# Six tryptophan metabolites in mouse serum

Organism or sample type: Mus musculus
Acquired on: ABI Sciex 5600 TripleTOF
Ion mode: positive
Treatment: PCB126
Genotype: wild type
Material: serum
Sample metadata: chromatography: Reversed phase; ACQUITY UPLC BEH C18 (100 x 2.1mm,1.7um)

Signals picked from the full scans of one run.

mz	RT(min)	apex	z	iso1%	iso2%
279.2689	18.81	3.0e2	-	-	-
365.1346	18.81	2.8e2	-	-	-
377.2288	18.85	7.9e2	-	-	-
353.1580	18.85	6.4e2	-	-	-
690.4713	18.85	5.3e2	-	-	-
598.4147	18.85	4.6e2	-	-	-
716.5167	18.85	4.5e2	-	-	-
581.3892	18.85	4.3e2	-	-	-
730.4967	18.85	4.2e2	-	-	-
299.1838	18.85	2.5e2	-	-	-
140.0680	18.93	3.4e2	-	-	-
772.5178	18.97	3.0e2	-	-	-
385.2615	19.01	2.2e3	2	40	-
425.2751	19.01	1.6e3	-	-	-
374.3274	19.01	1.4e3	-	-	-
247.2434	19.01	1.1e3	-	-	-
475.2864	19.01	1.0e3	-	-	-
413.2214	19.01	1.0e3	-	-	-
236.1651	19.01	8.8e2	-	-	-
714.4723	19.01	8.6e2	-	-	-
548.3475	19.01	7.6e2	-	-	-
650.4204	19.01	7.5e2	-	-	-
411.2753	19.01	6.8e2	-	-	-
541.1762	19.01	6.7e2	-	-	-
441.2101	19.01	6.4e2	-	-	-
399.3087	19.01	6.1e2	-	-	-
427.2717	19.01	5.7e2	-	-	-
377.2731	19.01	5.5e2	-	-	-
437.2402	19.01	5.2e2	-	-	-
498.3583	19.01	4.7e2	-	-	-
379.2399	19.01	4.6e2	-	-	-
289.2010	19.01	4.2e2	-	-	-
490.3057	19.01	4.0e2	-	-	-
469.3290	19.01	3.0e2	-	-	-
324.2378	19.01	2.9e2	-	-	-
539.3427	19.05	1.5e3	1	42	-
395.2659	19.05	1.5e3	-	-	-
509.2801	19.05	1.3e3	-	-	-
283.2637	19.05	1.3e3	-	-	-
410.2118	19.05	1.2e3	-	-	-
727.4853	19.05	1.1e3	-	-	-
505.3344	19.05	1.0e3	-	-	-
744.5141	19.05	1.0e3	-	-	-
421.2324	19.05	9.8e2	-	-	-
319.2640	19.05	9.7e2	-	-	-
493.2506	19.05	8.9e2	-	-	-
510.2872	19.05	8.1e2	-	-	-
358.1929	19.05	8.1e2	-	-	-
190.1388	19.05	7.6e2	-	-	-
279.1812	19.05	7.5e2	-	-	-
411.2181	19.05	6.9e2	-	-	-
532.3540	19.05	6.6e2	-	-	-
513.1844	19.05	6.5e2	-	-	-
195.1012	19.05	6.2e2	-	-	-
536.2797	19.05	6.2e2	-	-	-
452.2214	19.05	5.3e2	-	-	-
310.1346	19.05	5.0e2	-	-	-
499.3278	19.05	4.7e2	-	-	-
398.1873	19.05	4.6e2	-	-	-
459.2263	19.05	4.5e2	-	-	-
355.2846	19.05	4.4e2	-	-	-
431.2297	19.05	4.3e2	-	-	-
467.3828	19.05	4.3e2	-	-	-
184.8847	19.05	3.9e2	-	-	-
600.4011	19.09	1.7e3	1	53	-
641.4455	19.09	1.2e3	-	-	-
368.2741	19.09	1.0e3	-	-	-
504.3233	19.09	8.5e2	-	-	-
554.2885	19.09	6.3e2	-	-	-
571.3962	19.09	5.7e2	-	-	-
576.2711	19.09	5.5e2	-	-	-
531.2675	19.09	5.0e2	-	-	-
157.0836	19.09	4.4e2	-	-	-
659.4802	19.09	3.9e2	-	-	-
526.2930	19.09	3.9e2	-	-	-
209.9351	19.09	3.6e2	-	-	-
687.4769	19.09	3.5e2	-	-	-
385.2975	19.09	3.4e2	-	-	-
623.3180	19.13	9.0e2	1	40	-
305.1585	19.13	4.8e2	-	-	-
383.1820	19.13	3.7e2	-	-	-
269.2478	19.17	1.4e3	-	-	-
282.2223	19.17	1.3e3	-	-	-
473.2742	19.17	6.8e2	-	-	-
251.2376	19.17	6.7e2	-	-	-
432.2724	19.17	6.0e2	-	-	-
403.2293	19.17	4.9e2	-	-	-
372.2109	19.17	4.1e2	-	-	-
352.2386	19.17	3.9e2	-	-	-
501.3823	19.17	3.6e2	-	-	-
216.1286	19.17	3.3e2	-	-	-
340.1693	19.17	3.3e2	-	-	-
510.3346	19.17	2.8e2	-	-	-
183.9621	19.17	2.8e2	-	-	-
655.4679	19.17	2.6e2	-	-	-
130.1591	19.17	2.4e2	-	-	-
728.4919	19.17	1.8e2	-	-	-
408.3095	19.21	1.4e3	1	36	-
605.3098	19.21	1.1e3	-	-	-
645.3012	19.21	8.2e2	1	33	-
